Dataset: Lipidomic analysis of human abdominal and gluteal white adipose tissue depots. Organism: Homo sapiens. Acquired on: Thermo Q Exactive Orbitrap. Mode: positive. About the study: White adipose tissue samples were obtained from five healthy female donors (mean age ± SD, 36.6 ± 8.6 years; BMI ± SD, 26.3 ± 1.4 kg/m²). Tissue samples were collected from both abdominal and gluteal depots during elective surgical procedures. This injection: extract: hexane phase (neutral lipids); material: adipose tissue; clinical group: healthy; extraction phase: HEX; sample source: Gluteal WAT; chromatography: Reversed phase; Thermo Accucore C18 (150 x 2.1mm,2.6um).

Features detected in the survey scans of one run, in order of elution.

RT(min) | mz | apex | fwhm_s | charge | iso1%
13.83 | 257.1904 | 1.0e5 | 266 | - | -
13.83 | 530.4067 | 9.8e4 | 193 | - | -
13.83 | 713.6117 | 8.7e4 | 22 | - | -
13.83 | 289.2743 | 8.5e4 | 268 | - | -
13.83 | 860.5972 | 8.3e4 | 54 | - | -
13.83 | 636.5576 | 8.1e4 | 22 | - | -
13.83 | 278.8939 | 7.6e4 | 27 | - | -
13.83 | 385.8737 | 7.5e4 | 54 | - | -
13.87 | 646.6150 | 1.1e6 | 11 | 1 | 45
13.87 | 668.5979 | 4.1e5 | 8 | - | -
13.87 | 820.7034 | 2.3e5 | 21 | 1 | 54
13.87 | 724.6085 | 1.2e5 | 92 | - | -
13.87 | 682.3640 | 9.8e4 | 38 | - | -
13.87 | 252.9976 | 7.5e4 | 24 | - | -
13.87 | 363.2936 | 6.8e4 | 16 | - | -
13.92 | 734.6301 | 4.1e5 | 24 | 1 | 46
13.92 | 675.4972 | 2.7e5 | 43 | - | -
13.92 | 837.6590 | 1.5e5 | 75 | - | -
13.92 | 312.2536 | 9.4e4 | 274 | - | -
13.96 | 711.5547 | 1.2e6 | 21 | 1 | 46
13.96 | 797.6281 | 1.2e6 | 21 | 1 | 51
13.96 | 659.5240 | 1.1e6 | 40 | - | -
13.96 | 600.5717 | 6.5e5 | 11 | 1 | 40
13.96 | 727.5284 | 3.4e5 | 29 | - | -
13.96 | 813.6024 | 2.8e5 | 19 | 1 | 50
13.96 | 605.5131 | 1.9e5 | 13 | - | -
13.96 | 416.3743 | 1.5e5 | 330 | - | -
13.96 | 661.5304 | 1.0e5 | 13 | - | -
13.96 | 881.6880 | 9.6e4 | 19 | - | -
13.96 | 846.7562 | 8.6e4 | 258 | - | -
13.96 | 279.1806 | 7.3e4 | 27 | - | -
13.96 | 810.7167 | 7.2e4 | 21 | - | -
13.96 | 307.8571 | 7.2e4 | 30 | - | -
13.96 | 268.1994 | 6.8e4 | 24 | - | -
13.96 | 495.8352 | 6.8e4 | 16 | - | -
14.01 | 787.5862 | 2.8e5 | 24 | 1 | 54
14.01 | 269.2268 | 1.9e5 | 21 | - | -
14.01 | 795.6891 | 1.4e5 | 29 | - | -
14.01 | 852.7296 | 1.3e5 | 32 | 1 | 67
14.01 | 588.5529 | 1.1e5 | 70 | - | -
14.01 | 857.6848 | 1.1e5 | 16 | - | -
14.01 | 538.3992 | 1.0e5 | 83 | - | -
14.01 | 414.1835 | 9.1e4 | 81 | - | -
14.05 | 771.6123 | 1.3e6 | 19 | 1 | 54
14.05 | 737.5707 | 4.1e5 | 30 | 1 | 46
14.05 | 744.5936 | 2.5e5 | 11 | - | -
14.05 | 439.8168 | 7.0e4 | 30 | - | -
14.10 | 745.5973 | 3.1e5 | 19 | 1 | 41
14.10 | 493.3896 | 1.1e5 | 21 | - | -
14.10 | 681.9976 | 8.3e4 | 16 | - | -
14.14 | 740.6411 | 3.7e5 | 24 | 1 | 47
14.14 | 824.7688 | 1.6e5 | 335 | - | -
14.14 | 907.7035 | 1.3e5 | 49 | - | -
14.14 | 692.8361 | 1.1e5 | 295 | - | -
14.14 | 306.8521 | 8.0e4 | 11 | - | -
14.18 | 436.3431 | 1.2e6 | 322 | - | -
14.18 | 429.2408 | 9.9e5 | 65 | 1 | 28
14.18 | 685.4372 | 9.7e5 | 22 | 1 | 47
14.18 | 732.6143 | 6.7e5 | 30 | 1 | 52
14.18 | 755.6551 | 5.4e5 | 11 | - | -
14.18 | 777.6376 | 4.7e5 | 13 | - | -
14.18 | 668.5833 | 3.9e5 | 41 | 1 | 36
14.18 | 352.8980 | 3.8e5 | 393 | - | -
14.18 | 902.7461 | 3.6e5 | 43 | 1 | 55
14.18 | 399.1787 | 3.5e5 | 129 | 1 | 25
14.18 | 351.0998 | 2.6e5 | 129 | - | -
14.18 | 583.8802 | 1.9e5 | 387 | - | -
14.18 | 673.5376 | 1.7e5 | 41 | - | -
14.18 | 267.1723 | 1.6e5 | 346 | - | -
14.18 | 818.6890 | 1.6e5 | 35 | - | -
14.18 | 317.1155 | 1.4e5 | 49 | - | -
14.18 | 651.8678 | 1.3e5 | 330 | - | -
14.18 | 571.4615 | 1.2e5 | 137 | - | -
14.18 | 436.8718 | 1.2e5 | 129 | - | -
14.18 | 826.7124 | 1.1e5 | 16 | - | -
14.18 | 457.2726 | 1.1e5 | 27 | - | -
14.18 | 411.1728 | 9.9e4 | 169 | - | -
14.18 | 464.8953 | 9.7e4 | 132 | - | -
14.18 | 255.1596 | 9.5e4 | 54 | - | -
14.18 | 408.2307 | 9.1e4 | 67 | - | -
14.18 | 652.5535 | 8.9e4 | 32 | - | -
14.18 | 319.2848 | 8.4e4 | 268 | - | -
14.18 | 317.8860 | 8.4e4 | 73 | - | -
14.18 | 328.3580 | 8.2e4 | 250 | - | -
14.18 | 285.3350 | 7.7e4 | 51 | - | -
14.23 | 647.4153 | 1.2e6 | 13 | - | -
14.23 | 647.5168 | 1.1e6 | 13 | 1 | 43
14.23 | 701.4097 | 8.1e5 | 16 | 1 | 51
14.23 | 647.3872 | 4.5e5 | 13 | - | -
14.23 | 681.4213 | 3.2e5 | 19 | 1 | 43
14.23 | 379.9172 | 2.8e5 | 666 | - | -
14.23 | 515.8928 | 2.6e5 | 485 | - | -
14.23 | 556.8611 | 2.4e5 | 430 | - | -
14.23 | 505.8642 | 1.9e5 | 216 | - | -
14.23 | 760.6418 | 1.3e5 | 21 | - | -
14.23 | 753.5441 | 1.3e5 | 21 | - | -
14.23 | 570.4379 | 1.2e5 | 46 | - | -
14.23 | 411.1197 | 1.1e5 | 351 | - | -
14.23 | 290.8670 | 1.1e5 | 137 | - | -
14.23 | 719.8555 | 9.8e4 | 65 | - | -
14.23 | 378.9012 | 9.7e4 | 54 | - | -
14.23 | 284.9106 | 9.6e4 | 124 | - | -
14.23 | 561.1110 | 9.1e4 | 41 | - | -
14.23 | 333.3004 | 8.7e4 | 57 | - | -
14.23 | 469.3939 | 8.5e4 | 290 | - | -
14.23 | 460.3644 | 8.3e4 | 236 | - | -
14.23 | 476.3083 | 7.2e4 | 22 | - | -
14.27 | 758.6306 | 3.4e5 | 51 | 1 | 45
14.27 | 928.7610 | 2.8e5 | 102 | 1 | 62
14.27 | 594.5817 | 2.2e5 | 11 | - | -
14.27 | 858.7201 | 1.9e5 | 84 | 1 | 70
14.27 | 422.3270 | 1.7e5 | 308 | - | -
14.27 | 546.8324 | 1.1e5 | 143 | - | -
14.27 | 426.8424 | 9.5e4 | 67 | - | -
14.27 | 265.2167 | 9.5e4 | 105 | - | -
14.27 | 644.4959 | 9.4e4 | 99 | - | -
14.27 | 502.3747 | 8.2e4 | 57 | - | -
14.27 | 628.4995 | 7.5e4 | 54 | - | -
14.27 | 456.1411 | 7.2e4 | 33 | - | -
14.27 | 821.7433 | 7.2e4 | 35 | - | -
14.32 | 620.5984 | 5.6e5 | 14 | 1 | 48
14.32 | 324.2175 | 1.2e5 | 314 | - | -
14.32 | 396.9075 | 8.4e4 | 54 | - | -
14.36 | 495.8353 | 7.6e4 | 19 | - | -
14.36 | 253.1803 | 7.1e4 | 16 | - | -
14.41 | 559.5186 | 1.1e5 | 116 | - | -
14.46 | 782.5841 | 8.3e5 | 13 | 1 | 45
14.46 | 765.5573 | 4.9e5 | 11 | - | -
14.46 | 787.5393 | 4.6e5 | 11 | - | -
14.46 | 260.9929 | 2.5e5 | 11 | - | -
14.46 | 699.5549 | 1.8e5 | 33 | - | -
14.46 | 933.7193 | 1.3e5 | 41 | - | -
14.46 | 576.5367 | 1.0e5 | 13 | - | -
14.50 | 694.5996 | 3.0e5 | 41 | 1 | 45
14.54 | 301.1415 | 8.7e5 | 140 | 1 | 20
14.54 | 451.2310 | 3.1e5 | 202 | - | -
14.59 | 441.2984 | 3.7e5 | 145 | - | -
14.64 | 393.2991 | 5.7e5 | 137 | - | -
14.64 | 720.6149 | 2.0e5 | 30 | 1 | 47
14.64 | 725.5707 | 1.5e5 | 27 | - | -
14.64 | 349.0606 | 1.1e5 | 118 | - | -
14.64 | 700.5574 | 9.3e4 | 30 | - | -
14.64 | 838.6639 | 9.1e4 | 49 | - | -
14.64 | 480.8419 | 6.6e4 | 11 | - | -
14.68 | 666.6046 | 5.3e5 | 14 | 1 | 49
14.68 | 671.5602 | 4.0e5 | 16 | - | -
14.68 | 592.6039 | 1.7e5 | 11 | - | -
14.68 | 884.7370 | 1.3e5 | 67 | 1 | 62
14.68 | 385.1546 | 8.5e4 | 46 | - | -
14.68 | 391.1080 | 7.4e4 | 24 | - | -
14.73 | 335.1258 | 7.0e5 | 140 | - | -
14.73 | 437.8760 | 2.3e5 | 656 | - | -
14.73 | 910.7550 | 1.3e5 | 49 | - | -
14.73 | 825.6592 | 1.2e5 | 24 | - | -
14.73 | 787.6417 | 1.1e5 | 32 | - | -
14.73 | 272.9450 | 1.0e5 | 274 | - | -
14.73 | 455.3143 | 8.4e4 | 86 | - | -
14.73 | 454.8665 | 7.8e4 | 35 | - | -
14.73 | 764.6414 | 7.5e4 | 27 | - | -
14.73 | 900.8032 | 6.9e4 | 22 | - | -
14.73 | 926.7465 | 6.9e4 | 22 | - | -
14.73 | 614.8198 | 6.9e4 | 35 | - | -
14.73 | 817.5733 | 6.7e4 | 30 | - | -
14.77 | 915.7070 | 1.5e5 | 57 | - | -
14.77 | 816.6760 | 1.5e5 | 43 | - | -
14.77 | 889.6916 | 1.4e5 | 67 | 1 | 62
14.77 | 358.8545 | 8.9e4 | 124 | - | -
14.82 | 703.5291 | 7.5e5 | 43 | 1 | 46
14.82 | 508.5463 | 3.1e5 | 11 | - | -
14.82 | 603.5343 | 1.4e5 | 24 | - | -
14.86 | 677.5129 | 3.9e5 | 19 | 1 | 49
14.86 | 784.6433 | 2.7e5 | 19 | 1 | 51
14.86 | 789.6006 | 1.8e5 | 35 | 1 | 59
14.86 | 641.8390 | 1.1e5 | 319 | - | -
14.86 | 799.6434 | 1.0e5 | 13 | - | -
14.86 | 385.2105 | 9.3e4 | 108 | - | -
14.86 | 452.2346 | 8.2e4 | 65 | - | -
14.86 | 424.2032 | 7.6e4 | 65 | - | -
14.91 | 654.6169 | 1.1e6 | 13 | 1 | 49
14.91 | 638.6569 | 5.6e5 | 13 | 1 | 43
14.91 | 425.1352 | 2.2e5 | 445 | - | -
14.91 | 763.5864 | 2.0e5 | 49 | - | -
14.91 | 863.6755 | 1.3e5 | 67 | 1 | 59
14.91 | 952.7621 | 8.9e4 | 19 | - | -
14.91 | 446.8887 | 8.3e4 | 116 | - | -
14.91 | 530.4065 | 7.4e4 | 57 | - | -
14.95 | 834.7194 | 1.2e6 | 40 | 1 | 56
14.95 | 839.6745 | 1.1e6 | 40 | 1 | 56
14.95 | 855.6477 | 1.5e5 | 35 | - | -
14.95 | 922.7720 | 1.1e5 | 19 | - | -
14.95 | 916.7100 | 9.4e4 | 38 | - | -
14.95 | 709.8262 | 9.0e4 | 89 | - | -
14.95 | 252.9976 | 8.9e4 | 65 | - | -
14.95 | 746.6308 | 7.8e4 | 22 | - | -
14.95 | 285.2429 | 7.6e4 | 57 | - | -
15.00 | 634.6144 | 3.5e5 | 11 | - | -
15.04 | 808.7035 | 5.9e5 | 21 | 1 | 52
15.04 | 813.6586 | 5.2e5 | 21 | 1 | 52
15.04 | 815.6177 | 1.8e5 | 40 | - | -
15.09 | 729.5449 | 1.2e6 | 32 | 1 | 47
15.09 | 619.5284 | 4.8e5 | 13 | - | -
15.09 | 536.1666 | 1.6e5 | 43 | - | -
15.09 | 270.2797 | 1.2e5 | 54 | - | -
15.13 | 906.2605 | 1.4e6 | 13 | 1 | 84
15.13 | 860.7350 | 1.3e6 | 48 | 1 | 52
15.13 | 865.6904 | 1.1e6 | 45 | 1 | 60
15.13 | 909.7194 | 5.5e5 | 32 | 1 | 52
15.13 | 737.6485 | 5.2e5 | 32 | - | -
15.13 | 614.5729 | 2.0e5 | 11 | - | -
15.13 | 881.6631 | 1.8e5 | 37 | 1 | 52
15.17 | 459.3030 | 7.2e4 | 21 | - | -
15.22 | 755.5600 | 9.5e5 | 27 | 1 | 49
15.22 | 878.7453 | 6.8e5 | 24 | 1 | 62
15.22 | 648.6302 | 4.5e5 | 13 | - | -
15.22 | 883.7043 | 2.2e5 | 24 | 1 | 57
15.22 | 493.1231 | 1.4e5 | 384 | - | -
15.22 | 531.4090 | 7.8e4 | 32 | - | -
15.26 | 930.7766 | 1.3e6 | 24 | 1 | 63
15.26 | 904.7611 | 1.2e6 | 35 | 1 | 58
15.26 | 781.5759 | 5.8e5 | 21 | - | -
15.26 | 935.7337 | 5.7e5 | 24 | 1 | 55
15.26 | 738.6532 | 1.4e5 | 27 | - | -
15.26 | 273.1853 | 1.1e5 | 325 | - | -
15.26 | 724.6092 | 8.2e4 | 19 | - | -
15.31 | 852.7288 | 2.0e5 | 35 | - | -
15.31 | 853.7309 | 1.9e5 | 48 | 1 | 55
15.31 | 469.3298 | 1.5e5 | 129 | - | -
15.31 | 412.8540 | 1.0e5 | 314 | - | -
15.31 | 550.4178 | 1.0e5 | 29 | - | -
15.31 | 479.2625 | 9.2e4 | 86 | - | -
15.31 | 794.7247 | 8.4e4 | 29 | - | -
15.35 | 711.6315 | 3.2e5 | 46 | - | -
15.35 | 299.1105 | 2.1e5 | 205 | - | -
15.35 | 794.6879 | 2.0e5 | 27 | 1 | 55
15.35 | 369.8884 | 1.7e5 | 669 | - | -
15.35 | 464.3748 | 9.8e4 | 56 | - | -
15.35 | 353.2691 | 9.0e4 | 48 | - | -
15.35 | 796.7398 | 8.2e4 | 29 | - | -
15.35 | 377.3268 | 7.8e4 | 27 | - | -
15.40 | 537.5726 | 1.9e5 | 11 | - | -
15.40 | 799.6420 | 1.6e5 | 19 | - | -
15.40 | 778.6561 | 1.5e5 | 70 | 1 | 55
15.40 | 507.1389 | 1.1e5 | 308 | - | -
15.40 | 311.2572 | 8.8e4 | 81 | - | -
15.44 | 807.5913 | 5.0e5 | 21 | 1 | 50
15.44 | 789.6013 | 1.5e5 | 19 | - | -
15.44 | 822.7191 | 1.2e5 | 40 | - | -
15.44 | 415.1065 | 1.1e5 | 126 | - | -
15.44 | 417.3463 | 1.1e5 | 99 | - | -
15.44 | 281.1742 | 8.9e4 | 113 | - | -
15.44 | 804.6717 | 8.8e4 | 13 | - | -
15.44 | 372.1667 | 8.4e4 | 29 | - | -
15.49 | 696.6148 | 1.2e6 | 37 | 1 | 43
15.49 | 701.5703 | 7.2e5 | 37 | 1 | 48
15.49 | 768.6718 | 1.5e5 | 19 | - | -
15.49 | 773.6249 | 1.0e5 | 13 | - | -
15.49 | 304.1548 | 1.0e5 | 314 | - | -
15.53 | 886.7507 | 1.2e6 | 75 | 1 | 60
15.53 | 891.7067 | 1.0e6 | 70 | 1 | 65
15.53 | 447.9049 | 3.6e5 | 488 | - | -
15.53 | 675.5546 | 2.9e5 | 21 | 1 | 50
15.53 | 907.6778 | 1.5e5 | 62 | 1 | 63
15.53 | 836.6785 | 1.4e5 | 24 | - | -
15.53 | 717.5435 | 1.3e5 | 32 | - | -
15.53 | 442.3021 | 1.1e5 | 121 | - | -
15.53 | 301.9007 | 9.3e4 | 134 | - | -
15.53 | 454.2937 | 8.7e4 | 92 | - | -
15.58 | 782.5821 | 5.8e5 | 16 | 1 | 41
15.58 | 787.5394 | 3.2e5 | 11 | - | -
15.58 | 954.7764 | 2.8e5 | 78 | - | -
15.58 | 827.6746 | 1.1e5 | 19 | - | -
15.58 | 261.1115 | 8.6e4 | 303 | - | -
15.62 | 648.6305 | 1.2e6 | 13 | 1 | 50
15.62 | 670.6106 | 8.5e5 | 11 | 1 | 41
15.62 | 622.6146 | 5.6e5 | 13 | 1 | 45
15.62 | 644.5967 | 4.3e5 | 13 | 1 | 43
15.62 | 269.2268 | 2.4e5 | 21 | - | -
15.62 | 394.3023 | 1.4e5 | 129 | - | -
15.62 | 259.1329 | 1.4e5 | 140 | - | -
15.62 | 841.6341 | 1.1e5 | 16 | - | -
15.67 | 256.2640 | 1.2e5 | 327 | - | -
15.75 | 722.6305 | 1.3e6 | 32 | 1 | 49
15.75 | 817.6331 | 9.5e5 | 46 | 1 | 56
15.75 | 727.5860 | 8.4e5 | 35 | 1 | 49
15.75 | 410.8569 | 1.6e5 | 221 | - | -
15.75 | 573.8511 | 1.4e5 | 464 | - | -
15.80 | 536.4388 | 1.2e6 | 21 | 1 | 47
15.80 | 423.1995 | 3.5e5 | 268 | - | -
15.80 | 810.6622 | 3.4e5 | 13 | - | -
15.80 | 270.9781 | 1.8e5 | 440 | - | -
15.80 | 743.5601 | 1.6e5 | 27 | - | -
15.80 | 336.1291 | 1.5e5 | 132 | - | -
15.80 | 644.4953 | 9.5e4 | 13 | - | -
15.80 | 571.4616 | 8.7e4 | 19 | - | -
15.84 | 833.6071 | 2.3e5 | 40 | 1 | 60
15.84 | 959.7343 | 1.4e5 | 43 | - | -
15.84 | 505.3907 | 8.2e4 | 27 | - | -
15.89 | 955.7812 | 1.9e5 | 72 | - | -
15.89 | 886.7017 | 1.8e5 | 24 | - | -
15.89 | 670.6002 | 1.5e5 | 13 | - | -
15.89 | 702.5387 | 1.1e5 | 126 | - | -
15.89 | 385.1545 | 8.5e4 | 29 | - | -
15.93 | 753.6017 | 5.9e5 | 37 | 1 | 45
15.93 | 779.6172 | 3.5e5 | 29 | 1 | 48
15.93 | 848.7350 | 2.8e5 | 62 | - | -
15.93 | 853.6902 | 2.1e5 | 16 | 1 | 63
15.93 | 308.2801 | 9.8e4 | 322 | - | -
15.98 | 748.6459 | 9.5e5 | 40 | 1 | 50
15.98 | 912.7672 | 8.3e5 | 59 | 1 | 76
15.98 | 917.7222 | 7.7e5 | 59 | 1 | 60
15.98 | 810.7184 | 5.8e5 | 43 | 1 | 58
15.98 | 642.6169 | 5.7e5 | 13 | - | -
15.98 | 815.6726 | 4.9e5 | 27 | 1 | 51
16.02 | 774.6614 | 6.2e5 | 48 | 1 | 58
16.02 | 943.7379 | 2.5e5 | 46 | 1 | 88
16.02 | 822.7195 | 2.3e5 | 16 | - | -
16.02 | 805.6321 | 2.0e5 | 38 | - | -
16.02 | 939.7868 | 1.7e5 | 38 | - | -
16.02 | 859.6740 | 1.6e5 | 11 | - | -
16.02 | 854.7433 | 1.5e5 | 21 | - | -
16.07 | 981.2794 | 8.3e5 | 11 | 1 | 88
16.07 | 980.2787 | 8.0e5 | 11 | - | -
16.07 | 812.7326 | 4.4e5 | 16 | 1 | 55
16.07 | 911.7053 | 3.5e5 | 16 | - | -
16.07 | 817.6887 | 3.5e5 | 13 | - | -
16.07 | 493.4256 | 2.8e5 | 13 | - | -
16.07 | 547.4727 | 1.4e5 | 40 | - | -
16.07 | 478.8447 | 1.2e5 | 158 | - | -
16.11 | 874.7501 | 4.1e5 | 16 | 1 | 69
16.11 | 855.7448 | 3.3e5 | 49 | - | -
16.11 | 879.7052 | 2.7e5 | 19 | 1 | 67
16.11 | 782.6851 | 1.6e5 | 27 | - | -
16.11 | 573.4888 | 1.4e5 | 38 | - | -
16.16 | 705.5438 | 1.1e6 | 19 | 1 | 46
16.16 | 937.7493 | 8.8e5 | 19 | 1 | 50
16.16 | 780.6707 | 3.2e5 | 43 | 1 | 57
16.16 | 467.4102 | 2.8e5 | 11 | - | -
16.16 | 465.3943 | 2.1e5 | 33 | - | -
16.16 | 710.6953 | 1.9e5 | 30 | - | -
16.16 | 283.1909 | 1.5e5 | 330 | - | -
16.16 | 794.7218 | 1.2e5 | 27 | - | -
16.16 | 490.8703 | 1.1e5 | 170 | - | -
16.20 | 883.6790 | 7.7e5 | 24 | 1 | 54
16.20 | 439.3795 | 3.4e5 | 19 | - | -
16.20 | 519.4412 | 2.1e5 | 19 | - | -
16.20 | 754.6539 | 1.6e5 | 16 | - | -
16.24 | 843.6478 | 8.5e5 | 49 | 1 | 55
16.24 | 935.7093 | 6.4e5 | 16 | 1 | 60
16.24 | 857.6635 | 3.4e5 | 41 | 1 | 54
16.24 | 772.6454 | 2.6e5 | 16 | - | -
16.24 | 521.4574 | 2.1e5 | 24 | - | -
16.24 | 960.8222 | 1.5e5 | 24 | - | -
16.24 | 256.9625 | 1.5e5 | 253 | - | -
16.29 | 911.7353 | 1.2e6 | 22 | 1 | 68
16.29 | 869.6635 | 6.8e5 | 38 | - | -
16.29 | 636.6290 | 4.5e5 | 14 | - | -
16.29 | 835.6041 | 3.3e5 | 13 | - | -
16.29 | 982.8062 | 2.7e5 | 27 | 1 | 66
16.29 | 859.6211 | 2.4e5 | 57 | - | -
16.29 | 927.7037 | 2.2e5 | 19 | 1 | 71
16.29 | 529.4621 | 2.0e5 | 11 | - | -
16.29 | 729.5201 | 1.7e5 | 121 | - | -
16.29 | 255.2323 | 1.1e5 | 426 | - | -
16.34 | 491.4102 | 2.4e5 | 24 | - | -
16.34 | 634.8773 | 2.1e5 | 291 | - | -
16.34 | 268.2123 | 1.5e5 | 379 | - | -
16.34 | 370.1287 | 1.2e5 | 33 | - | -
16.38 | 909.6939 | 1.0e6 | 33 | 1 | 61
16.38 | 327.0086 | 6.9e5 | 398 | - | -
16.38 | 806.6865 | 3.7e5 | 41 | 1 | 63
16.38 | 824.7329 | 1.7e5 | 70 | - | -
16.38 | 737.7176 | 1.7e5 | 19 | - | -
16.38 | 793.7072 | 1.4e5 | 19 | - | -
16.43 | 880.7588 | 5.8e5 | 24 | 1 | 89
16.43 | 798.6613 | 4.2e5 | 14 | 1 | 54
16.43 | 463.3786 | 1.7e5 | 16 | - | -
16.43 | 809.7062 | 1.5e5 | 24 | - | -
16.47 | 800.6769 | 4.3e5 | 43 | 1 | 60
16.47 | 437.3628 | 2.4e5 | 27 | - | -
16.47 | 615.4564 | 1.5e5 | 49 | - | -
16.47 | 527.4354 | 1.4e5 | 387 | - | -
16.47 | 328.2483 | 1.3e5 | 16 | - | -
16.47 | 275.2586 | 1.3e5 | 360 | - | -
16.47 | 665.4615 | 1.2e5 | 30 | - | -
16.47 | 304.1546 | 1.1e5 | 27 | - | -
16.52 | 956.7914 | 7.6e5 | 30 | 1 | 62
16.52 | 961.7490 | 3.2e5 | 44 | 1 | 71
16.52 | 857.7128 | 2.9e5 | 60 | - | -
16.52 | 853.7672 | 2.8e5 | 30 | - | -
16.52 | 788.7376 | 1.9e5 | 14 | - | -
16.52 | 584.5259 | 1.3e5 | 19 | - | -
16.56 | 770.6260 | 4.4e5 | 38 | - | -
16.56 | 928.7976 | 2.3e5 | 41 | 1 | 78
16.56 | 523.4728 | 2.0e5 | 38 | - | -
16.56 | 838.6296 | 1.8e5 | 16 | - | -
16.56 | 637.4688 | 1.3e5 | 27 | - | -
16.61 | 656.6321 | 7.7e5 | 14 | 1 | 58
16.61 | 762.7338 | 2.8e5 | 35 | - | -
16.61 | 762.5891 | 2.6e5 | 35 | - | -
16.61 | 887.6365 | 2.0e5 | 16 | - | -
